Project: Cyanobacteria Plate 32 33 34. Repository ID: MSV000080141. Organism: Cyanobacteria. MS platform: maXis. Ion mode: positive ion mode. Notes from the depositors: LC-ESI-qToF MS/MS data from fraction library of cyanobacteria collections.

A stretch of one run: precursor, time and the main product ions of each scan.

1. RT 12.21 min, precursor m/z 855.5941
• m=115.0761;h=41
• m=117.0903;h=100
• m=157.1036;h=35
• m=161.1180;h=75
• m=174.1249;h=37
• m=175.1339;h=74
• m=186.1206;h=36
• m=205.1445;h=47
• m=208.1375;h=36
• m=288.1862;h=36
• m=390.2594;h=36
• m=433.2751;h=43
• m=447.2913;h=44
• m=491.3162;h=59
• m=505.3303;h=51
• m=549.3633;h=79
• m=563.3805;h=62
• m=621.4164;h=61
• m=651.4222;h=50
• m=665.4490;h=54
• m=723.4861;h=54
• m=735.4937;h=35
• m=737.5174;h=43
• m=781.5184;h=46
• m=810.0666;h=43
• m=849.9182;h=48
• m=853.5661;h=43
• m=855.6008;h=92

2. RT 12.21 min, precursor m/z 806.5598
• m=113.0616;h=37
• m=161.1200;h=61
• m=175.1315;h=38
• m=219.1595;h=50
• m=233.1756;h=53
• m=237.1575;h=46
• m=259.1659;h=39
• m=266.1790;h=44
• m=447.2928;h=41
• m=477.3088;h=40
• m=491.3182;h=54
• m=505.3333;h=41
• m=526.3391;h=38
• m=549.3593;h=52
• m=563.3753;h=73
• m=607.4046;h=46
• m=651.4297;h=60
• m=665.4392;h=41
• m=695.4520;h=37
• m=709.4648;h=58
• m=723.4921;h=62
• m=739.4799;h=42
• m=767.5101;h=47
• m=803.8782;h=64
• m=804.2162;h=41
• m=804.3160;h=38
• m=804.8121;h=41
• m=806.5677;h=100

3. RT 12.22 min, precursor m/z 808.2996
• m=115.0742;h=49
• m=117.0914;h=38
• m=161.1178;h=49
• m=172.1096;h=41
• m=175.1344;h=59
• m=219.1605;h=39
• m=233.1734;h=38
• m=447.2935;h=37
• m=491.3173;h=40
• m=549.3572;h=62
• m=562.3693;h=41
• m=563.3754;h=95
• m=593.3926;h=43
• m=607.4039;h=71
• m=620.4075;h=42
• m=621.4145;h=60
• m=637.4119;h=43
• m=651.4304;h=72
• m=665.4385;h=48
• m=709.4690;h=47
• m=723.4861;h=60
• m=753.4931;h=40
• m=767.5121;h=66
• m=773.0115;h=41
• m=781.5240;h=47
• m=803.5492;h=39
• m=806.5588;h=84
• m=808.2979;h=100

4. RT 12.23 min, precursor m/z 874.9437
• m=99.0823;h=36
• m=115.0760;h=35
• m=117.0910;h=48
• m=161.1181;h=34
• m=173.1166;h=29
• m=175.1325;h=55
• m=389.2508;h=52
• m=505.3349;h=42
• m=549.3524;h=28
• m=563.3732;h=43
• m=607.3998;h=39
• m=621.4166;h=29
• m=622.4262;h=29
• m=665.4454;h=36
• m=680.4634;h=31
• m=737.4938;h=61
• m=839.5601;h=31
• m=867.2856;h=29
• m=869.5999;h=30
• m=870.9966;h=30
• m=871.5908;h=65
• m=871.8369;h=41
• m=871.9210;h=99
• m=872.0782;h=39
• m=872.2664;h=100
• m=872.5858;h=45
• m=873.2838;h=52
• m=874.9449;h=95

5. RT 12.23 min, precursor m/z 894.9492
• m=115.0754;h=4
• m=157.1012;h=4
• m=161.1186;h=4
• m=389.2509;h=4
• m=447.2936;h=4
• m=505.3334;h=4
• m=549.3589;h=4
• m=607.4057;h=4
• m=651.4276;h=3
• m=709.4691;h=5
• m=724.4865;h=4
• m=781.5334;h=3
• m=825.5573;h=3
• m=842.5718;h=6
• m=842.9115;h=4
• m=889.6233;h=3
• m=890.2896;h=5
• m=890.6253;h=4
• m=890.9397;h=65
• m=891.2745;h=100
• m=891.5241;h=3
• m=891.6080;h=91
• m=891.9402;h=56
• m=892.2748;h=40
• m=892.6098;h=15
• m=892.9451;h=9
• m=893.2957;h=6
• m=894.9559;h=15

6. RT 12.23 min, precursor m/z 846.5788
• m=161.1169;h=13
• m=175.1320;h=10
• m=447.2861;h=12
• m=491.3144;h=12
• m=505.3375;h=11
• m=549.3611;h=11
• m=561.3646;h=10
• m=607.4088;h=14
• m=651.4333;h=13
• m=652.4327;h=9
• m=665.4514;h=12
• m=709.4717;h=12
• m=710.4753;h=9
• m=723.4902;h=9
• m=783.5135;h=11
• m=809.0315;h=11
• m=809.8072;h=10
• m=842.2365;h=31
• m=842.5783;h=71
• m=842.9088;h=100
• m=843.2405;h=59
• m=843.5767;h=32
• m=843.9113;h=10
• m=844.2391;h=11
• m=844.8177;h=16
• m=844.9601;h=10
• m=845.0779;h=16
• m=846.5901;h=33

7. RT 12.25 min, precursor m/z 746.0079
• m=173.1182;h=39
• m=175.1309;h=55
• m=183.1021;h=37
• m=201.1281;h=79
• m=208.1395;h=37
• m=233.1740;h=73
• m=388.2480;h=35
• m=389.2477;h=38
• m=419.2625;h=40
• m=431.2770;h=38
• m=433.2805;h=56
• m=475.3065;h=37
• m=491.3195;h=53
• m=497.3189;h=44
• m=505.3326;h=67
• m=589.3868;h=36
• m=593.3845;h=64
• m=607.3977;h=89
• m=626.3978;h=46
• m=637.4180;h=37
• m=651.4307;h=65
• m=665.4499;h=50
• m=679.4672;h=46
• m=695.4648;h=46
• m=723.4899;h=61
• m=725.7344;h=41
• m=741.7559;h=37
• m=746.0029;h=100

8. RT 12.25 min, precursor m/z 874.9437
• m=97.0639;h=18
• m=115.0752;h=17
• m=117.0923;h=32
• m=173.1180;h=21
• m=389.2514;h=21
• m=447.2913;h=29
• m=505.3319;h=22
• m=549.3622;h=21
• m=607.3975;h=20
• m=621.4132;h=20
• m=622.4336;h=20
• m=665.4481;h=30
• m=680.4640;h=34
• m=723.4824;h=28
• m=825.5435;h=19
• m=839.5657;h=20
• m=847.9129;h=18
• m=853.5907;h=20
• m=871.0793;h=30
• m=871.3276;h=35
• m=871.5900;h=45
• m=871.8224;h=22
• m=871.9241;h=47
• m=872.0823;h=23
• m=872.2563;h=66
• m=872.5942;h=26
• m=873.2874;h=33
• m=874.9423;h=100

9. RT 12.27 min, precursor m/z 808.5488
• m=97.0663;h=20
• m=117.0913;h=51
• m=175.1331;h=41
• m=179.1184;h=16
• m=230.1503;h=22
• m=389.2527;h=22
• m=433.2772;h=25
• m=447.2945;h=32
• m=491.3199;h=23
• m=505.3342;h=24
• m=535.3475;h=19
• m=549.3573;h=31
• m=550.3660;h=16
• m=577.3812;h=17
• m=593.3845;h=26
• m=607.4034;h=34
• m=621.4152;h=42
• m=637.4062;h=21
• m=651.4291;h=26
• m=665.4495;h=46
• m=679.4518;h=23
• m=709.4719;h=24
• m=723.4904;h=35
• m=806.2276;h=21
• m=806.5556;h=26
• m=806.8162;h=22
• m=806.9007;h=28
• m=808.5522;h=100

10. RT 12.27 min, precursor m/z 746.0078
• m=115.0753;h=60
• m=117.0914;h=67
• m=161.1180;h=76
• m=175.1331;h=78
• m=233.1785;h=55
• m=410.2573;h=41
• m=433.2849;h=52
• m=447.2933;h=79
• m=448.3046;h=46
• m=453.2853;h=68
• m=504.3266;h=43
• m=505.3347;h=48
• m=533.3427;h=58
• m=535.3450;h=44
• m=549.3600;h=52
• m=593.3865;h=48
• m=607.4062;h=92
• m=621.4188;h=70
• m=637.4019;h=41
• m=651.4212;h=66
• m=665.4427;h=100
• m=666.4476;h=48
• m=677.4446;h=44
• m=679.4645;h=48
• m=709.4683;h=71
• m=725.9833;h=46
• m=744.4869;h=61
• m=745.9995;h=80

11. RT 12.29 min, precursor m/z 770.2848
• m=115.0751;h=42
• m=175.1329;h=36
• m=214.1379;h=37
• m=389.2452;h=46
• m=395.2586;h=36
• m=477.3000;h=47
• m=491.3174;h=32
• m=497.3167;h=35
• m=505.3372;h=53
• m=511.3304;h=40
• m=533.8474;h=44
• m=535.3452;h=33
• m=549.3593;h=71
• m=563.3792;h=60
• m=579.3738;h=49
• m=593.3827;h=53
• m=607.4020;h=88
• m=608.4002;h=45
• m=621.4194;h=34
• m=637.4112;h=47
• m=651.4228;h=52
• m=652.4202;h=43
• m=665.4515;h=40
• m=695.4498;h=38
• m=709.4707;h=54
• m=744.4884;h=35
• m=767.5171;h=100
• m=770.2864;h=86

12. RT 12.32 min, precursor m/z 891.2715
• m=115.0749;h=6
• m=117.0907;h=6
• m=175.1333;h=8
• m=331.2061;h=4
• m=389.2501;h=7
• m=447.2923;h=6
• m=491.3212;h=5
• m=505.3306;h=7
• m=549.3610;h=7
• m=563.3759;h=6
• m=564.3817;h=4
• m=593.3829;h=4
• m=607.4012;h=8
• m=608.4054;h=4
• m=621.4163;h=10
• m=651.4292;h=5
• m=665.4446;h=9
• m=679.4556;h=6
• m=709.4664;h=5
• m=723.4819;h=7
• m=724.4838;h=5
• m=737.4973;h=5
• m=781.5229;h=7
• m=887.9646;h=4
• m=888.2974;h=5
• m=889.2835;h=15
• m=889.6226;h=34
• m=891.2742;h=100

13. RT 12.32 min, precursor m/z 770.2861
• m=117.0910;h=70
• m=175.1323;h=70
• m=233.1756;h=50
• m=375.2380;h=63
• m=424.2705;h=48
• m=447.2943;h=64
• m=448.3016;h=49
• m=497.8181;h=47
• m=498.3290;h=45
• m=503.3162;h=63
• m=504.3209;h=45
• m=505.3405;h=45
• m=535.3424;h=72
• m=549.3612;h=100
• m=562.8860;h=46
• m=593.3864;h=45
• m=607.4002;h=95
• m=621.4182;h=53
• m=651.4286;h=64
• m=665.4438;h=65
• m=695.4589;h=47
• m=709.4717;h=61
• m=710.4616;h=45
• m=723.4911;h=48
• m=739.4788;h=65
• m=767.0229;h=46
• m=767.2654;h=49
• m=767.5127;h=99

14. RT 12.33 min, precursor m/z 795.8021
• m=115.0747;h=68
• m=117.0910;h=69
• m=161.1162;h=57
• m=173.1189;h=57
• m=219.1580;h=54
• m=433.2790;h=45
• m=434.2739;h=49
• m=482.3248;h=50
• m=492.3167;h=51
• m=535.3475;h=50
• m=549.3596;h=72
• m=584.3672;h=45
• m=606.3940;h=48
• m=607.4006;h=93
• m=621.4178;h=100
• m=637.4092;h=56
• m=651.4280;h=60
• m=665.4444;h=70
• m=666.4535;h=53
• m=679.4648;h=50
• m=695.4539;h=45
• m=709.4734;h=58
• m=723.4827;h=75
• m=753.4983;h=55
• m=767.5151;h=87
• m=792.2994;h=54
• m=793.5900;h=51
• m=794.2056;h=73

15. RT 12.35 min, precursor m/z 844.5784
• m=117.0909;h=11
• m=157.1021;h=9
• m=161.1153;h=7
• m=389.2499;h=9
• m=447.2944;h=12
• m=491.3176;h=9
• m=505.3366;h=14
• m=563.3727;h=11
• m=564.3778;h=9
• m=593.3830;h=8
• m=607.4019;h=13
• m=621.4160;h=10
• m=665.4411;h=8
• m=679.4547;h=12
• m=709.4786;h=8
• m=735.4927;h=8
• m=737.4901;h=8
• m=825.5524;h=9
• m=839.5705;h=9
• m=840.9247;h=18
• m=841.2529;h=11
• m=841.5891;h=8
• m=841.9192;h=9
• m=842.2401;h=62
• m=842.5725;h=100
• m=842.8360;h=9
• m=842.9072;h=83
• m=844.5879;h=13

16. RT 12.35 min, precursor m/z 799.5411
• m=161.1191;h=12
• m=186.1235;h=12
• m=447.2932;h=15
• m=497.3163;h=13
• m=549.3609;h=16
• m=563.3803;h=19
• m=593.3825;h=17
• m=607.4038;h=17
• m=621.4172;h=15
• m=637.4169;h=12
• m=651.4270;h=13
• m=665.4478;h=16
• m=679.4616;h=13
• m=723.4886;h=13
• m=767.5181;h=12
• m=781.5211;h=16
• m=792.7958;h=15
• m=793.0322;h=12
• m=795.5295;h=13
• m=796.7943;h=29
• m=797.0422;h=21
• m=797.2205;h=18
• m=797.2951;h=21
• m=797.5490;h=21
• m=797.7910;h=13
• m=797.8903;h=24
• m=798.0342;h=100
• m=799.5414;h=47

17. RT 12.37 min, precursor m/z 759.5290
• m=175.1320;h=43
• m=179.1149;h=35
• m=186.1262;h=40
• m=219.1580;h=49
• m=255.1534;h=35
• m=433.2800;h=51
• m=447.2911;h=71
• m=491.3199;h=50
• m=517.3425;h=36
• m=526.3445;h=49
• m=535.3407;h=49
• m=549.3568;h=65
• m=563.3757;h=51
• m=584.3873;h=41
• m=593.3873;h=42
• m=594.3875;h=35
• m=607.3992;h=80
• m=608.4017;h=47
• m=651.4310;h=52
• m=665.4451;h=51
• m=709.4735;h=55
• m=723.4888;h=58
• m=753.5004;h=44
• m=756.0150;h=35
• m=756.7675;h=56
• m=757.0162;h=39
• m=757.4966;h=37
• m=757.9933;h=100

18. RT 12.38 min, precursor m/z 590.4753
• m=348.2487;h=5
• m=590.4760;h=100

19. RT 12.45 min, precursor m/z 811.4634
• m=117.0912;h=5
• m=157.1042;h=6
• m=447.2838;h=6
• m=562.3714;h=5
• m=570.3930;h=6
• m=723.4868;h=6
• m=767.5061;h=6
• m=773.0118;h=7
• m=773.2665;h=7
• m=798.0165;h=6
• m=798.0538;h=6
• m=798.2786;h=8
• m=798.5262;h=6
• m=804.3157;h=6
• m=807.8059;h=8
• m=808.0488;h=9
• m=808.2125;h=13
• m=808.3122;h=8
• m=808.5530;h=19
• m=808.8046;h=6
• m=808.8829;h=16
• m=809.0479;h=14
• m=809.2242;h=8
• m=809.2886;h=39
• m=809.5432;h=32
• m=809.6740;h=5
• m=809.7980;h=41
• m=811.4610;h=100

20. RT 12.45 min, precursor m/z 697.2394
• m=117.0912;h=42
• m=175.1316;h=42
• m=208.1344;h=67
• m=215.1468;h=45
• m=331.2119;h=46
• m=389.2514;h=55
• m=431.2778;h=39
• m=431.7763;h=37
• m=433.2772;h=60
• m=447.2960;h=92
• m=453.2929;h=49
• m=482.3082;h=42
• m=491.3159;h=97
• m=505.3363;h=42
• m=506.3373;h=39
• m=549.3601;h=77
• m=563.3797;h=85
• m=564.3799;h=73
• m=593.3879;h=71
• m=597.3937;h=37
• m=607.4035;h=91
• m=608.4108;h=55
• m=621.4193;h=72
• m=651.4244;h=59
• m=665.4447;h=100
• m=666.4496;h=44
• m=678.4461;h=42
• m=679.4597;h=58

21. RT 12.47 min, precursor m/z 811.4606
• m=117.0909;h=7
• m=161.1190;h=8
• m=175.1309;h=7
• m=179.1191;h=6
• m=447.2934;h=6
• m=505.3302;h=6
• m=563.3751;h=6
• m=583.2510;h=8
• m=621.4150;h=6
• m=679.4700;h=6
• m=772.5228;h=7
• m=773.0185;h=7
• m=798.0422;h=6
• m=798.2924;h=10
• m=798.5380;h=11
• m=806.8895;h=6
• m=808.0562;h=7
• m=808.2197;h=12
• m=808.2967;h=14
• m=808.5549;h=13
• m=808.7990;h=9
• m=808.8829;h=12
• m=809.0416;h=19
• m=809.2175;h=9
• m=809.2933;h=29
• m=809.5446;h=38
• m=809.7919;h=23
• m=811.4594;h=100

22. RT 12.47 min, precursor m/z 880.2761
• m=117.0938;h=12
• m=161.1179;h=9
• m=173.1170;h=8
• m=175.1321;h=10
• m=389.2437;h=7
• m=433.2798;h=8
• m=491.3192;h=14
• m=505.3322;h=9
• m=607.3952;h=9
• m=621.4188;h=9
• m=811.4622;h=16
• m=812.4637;h=15
• m=835.0767;h=7
• m=869.5801;h=9
• m=870.2710;h=8
• m=875.9638;h=9
• m=876.2635;h=63
• m=876.3710;h=8
• m=876.5985;h=100
• m=876.9359;h=71
• m=877.1876;h=7
• m=877.2681;h=75
• m=877.3807;h=8
• m=877.6050;h=26
• m=877.9238;h=22
• m=878.2777;h=8
• m=878.6093;h=8
• m=880.2761;h=8

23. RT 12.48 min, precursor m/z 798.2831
• m=117.0911;h=9
• m=157.1041;h=10
• m=175.1352;h=12
• m=433.2743;h=8
• m=447.2992;h=10
• m=491.3206;h=9
• m=505.3373;h=10
• m=535.3469;h=12
• m=549.3603;h=9
• m=561.3622;h=8
• m=563.3792;h=11
• m=593.3863;h=10
• m=607.4046;h=14
• m=621.4202;h=13
• m=651.4360;h=12
• m=665.4473;h=14
• m=695.4544;h=8
• m=709.4743;h=10
• m=723.4860;h=9
• m=737.5021;h=8
• m=753.5012;h=9
• m=767.5207;h=10
• m=783.5236;h=8
• m=794.5341;h=8
• m=795.5514;h=8
• m=795.8033;h=11
• m=796.0590;h=8
• m=798.2827;h=100

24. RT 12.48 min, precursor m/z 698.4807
• m=117.0918;h=42
• m=175.1328;h=41
• m=179.1128;h=48
• m=208.1340;h=36
• m=237.1539;h=46
• m=266.1793;h=38
• m=331.2097;h=45
• m=375.2370;h=45
• m=389.2528;h=39
• m=433.2738;h=50
• m=482.3192;h=48
• m=491.3218;h=100
• m=505.3371;h=80
• m=549.3612;h=76
• m=563.3729;h=76
• m=593.3852;h=41
• m=607.4030;h=80
• m=621.4213;h=82
• m=651.4323;h=61
• m=665.4417;h=66
• m=666.4447;h=37
• m=677.4406;h=36
• m=679.4606;h=37
• m=694.7234;h=53
• m=695.9694;h=42
• m=696.4645;h=39
• m=696.7231;h=63
• m=698.4859;h=82

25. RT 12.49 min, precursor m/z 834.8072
• m=117.0915;h=14
• m=161.1200;h=18
• m=173.1161;h=14
• m=175.1368;h=13
• m=179.1130;h=16
• m=201.1313;h=18
• m=219.1644;h=14
• m=233.1780;h=16
• m=244.1646;h=15
• m=375.2281;h=14
• m=389.2548;h=12
• m=491.3220;h=17
• m=503.3293;h=16
• m=549.3589;h=16
• m=579.3806;h=12
• m=621.4195;h=16
• m=666.4380;h=16
• m=709.4679;h=18
• m=737.5071;h=14
• m=753.4994;h=14
• m=812.5604;h=14
• m=813.8766;h=21
• m=831.5582;h=21
• m=832.5956;h=20
• m=832.8417;h=16
• m=832.9033;h=37
• m=833.2310;h=62
• m=834.8106;h=100

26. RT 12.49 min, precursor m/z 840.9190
• m=115.0754;h=28
• m=117.0919;h=65
• m=157.1224;h=29
• m=161.1188;h=30
• m=219.1608;h=27
• m=233.1750;h=26
• m=291.2138;h=33
• m=389.2475;h=43
• m=447.2966;h=45
• m=491.3196;h=29
• m=503.3154;h=23
• m=505.3326;h=44
• m=549.3659;h=39
• m=563.3791;h=49
• m=607.4020;h=39
• m=621.4212;h=43
• m=665.4456;h=46
• m=677.4510;h=32
• m=709.4725;h=24
• m=723.4868;h=25
• m=737.5005;h=38
• m=798.2864;h=40
• m=798.8014;h=29
• m=837.5555;h=28
• m=837.8948;h=26
• m=838.9305;h=32
• m=839.2658;h=23
• m=840.9268;h=100

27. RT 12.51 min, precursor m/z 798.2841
• m=117.0911;h=9
• m=175.1321;h=7
• m=433.2791;h=14
• m=447.2901;h=7
• m=491.3235;h=9
• m=505.3361;h=11
• m=549.3653;h=7
• m=563.3741;h=10
• m=593.3864;h=12
• m=607.4043;h=12
• m=620.4112;h=6
• m=637.4113;h=7
• m=651.4321;h=7
• m=665.4403;h=14
• m=679.4726;h=7
• m=709.4673;h=9
• m=723.4874;h=7
• m=761.7586;h=7
• m=767.5207;h=7
• m=784.2709;h=8
• m=793.0392;h=8
• m=794.5375;h=6
• m=795.2902;h=7
• m=795.5511;h=7
• m=795.7993;h=10
• m=796.0667;h=8
• m=796.5632;h=7
• m=798.2880;h=100

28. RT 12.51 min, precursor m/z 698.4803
• m=175.1342;h=34
• m=244.1667;h=33
• m=375.2420;h=33
• m=389.2522;h=69
• m=433.2793;h=70
• m=447.2954;h=50
• m=475.3096;h=32
• m=491.3196;h=47
• m=505.3350;h=65
• m=539.3608;h=36
• m=549.3631;h=56
• m=563.3774;h=100
• m=564.3817;h=36
• m=568.3715;h=38
• m=575.3760;h=33
• m=593.3843;h=62
• m=607.4029;h=61
• m=608.4100;h=40
• m=621.4135;h=45
• m=622.4161;h=42
• m=651.4268;h=53
• m=665.4474;h=64
• m=679.4604;h=40
• m=694.4742;h=66
• m=696.2092;h=58
• m=696.4647;h=61
• m=696.7183;h=32
• m=698.4778;h=87

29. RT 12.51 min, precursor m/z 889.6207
• m=115.0741;h=26
• m=117.0928;h=54
• m=157.1209;h=20
• m=161.1155;h=23
• m=173.1201;h=20
• m=179.1164;h=24
• m=186.1240;h=25
• m=291.2211;h=30
• m=389.2503;h=36
• m=433.2804;h=24
• m=447.2928;h=21
• m=505.3367;h=24
• m=549.3633;h=25
• m=607.4022;h=26
• m=665.4472;h=26
• m=723.4876;h=35
• m=737.5071;h=20
• m=767.5095;h=26
• m=781.5346;h=24
• m=795.5437;h=22
• m=825.5693;h=27
• m=839.5663;h=30
• m=845.5690;h=20
• m=883.9501;h=22
• m=887.2775;h=33
• m=887.5724;h=27
• m=887.9628;h=42
• m=889.6207;h=100

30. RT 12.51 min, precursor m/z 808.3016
• m=103.0754;h=54
• m=157.1056;h=38
• m=173.1139;h=37
• m=175.1358;h=100
• m=179.1153;h=68
• m=389.2481;h=50
• m=417.2594;h=46
• m=433.2841;h=49
• m=447.2939;h=59
• m=477.3104;h=39
• m=491.3206;h=54
• m=535.3470;h=38
• m=536.3515;h=51
• m=563.3770;h=57
• m=583.2545;h=89
• m=593.3892;h=46
• m=651.4303;h=41
• m=678.4530;h=49
• m=695.4612;h=85
• m=709.4689;h=42
• m=723.4872;h=86
• m=753.4981;h=40
• m=767.5164;h=39
• m=781.5292;h=38
• m=787.5353;h=39
• m=801.2044;h=36
• m=803.8246;h=47
• m=808.3032;h=50

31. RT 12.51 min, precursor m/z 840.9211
• m=115.0766;h=58
• m=117.0905;h=57
• m=161.1183;h=74
• m=173.1158;h=100
• m=175.1293;h=56
• m=233.1747;h=70
• m=447.2948;h=70
• m=491.3190;h=56
• m=549.3671;h=51
• m=563.3823;h=82
• m=614.4790;h=49
• m=619.4073;h=44
• m=621.4190;h=75
• m=622.4263;h=45
• m=665.4448;h=61
• m=666.4509;h=51
• m=679.4660;h=85
• m=680.4678;h=46
• m=723.4878;h=40
• m=737.5051;h=62
• m=767.5150;h=45
• m=795.5392;h=49
• m=798.0277;h=43
• m=798.5388;h=42
• m=809.5516;h=39
• m=839.2682;h=47
• m=839.3561;h=40
• m=840.9185;h=100

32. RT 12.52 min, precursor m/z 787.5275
• m=108.0875;h=17
• m=172.1090;h=14
• m=173.1163;h=17
• m=179.1170;h=22
• m=237.1572;h=16
• m=285.2450;h=15
• m=325.2355;h=22
• m=353.2691;h=18
• m=389.2517;h=20
• m=447.2964;h=17
• m=491.3182;h=15
• m=563.4655;h=100
• m=564.4684;h=38
• m=579.2791;h=14
• m=593.3940;h=21
• m=651.4304;h=17
• m=665.4365;h=22
• m=709.4760;h=17
• m=765.1863;h=22
• m=768.5187;h=14
• m=772.7759;h=17
• m=773.0179;h=29
• m=773.2648;h=18
• m=783.7661;h=28
• m=784.2823;h=19
• m=784.5417;h=24
• m=784.8656;h=17
• m=787.5334;h=47
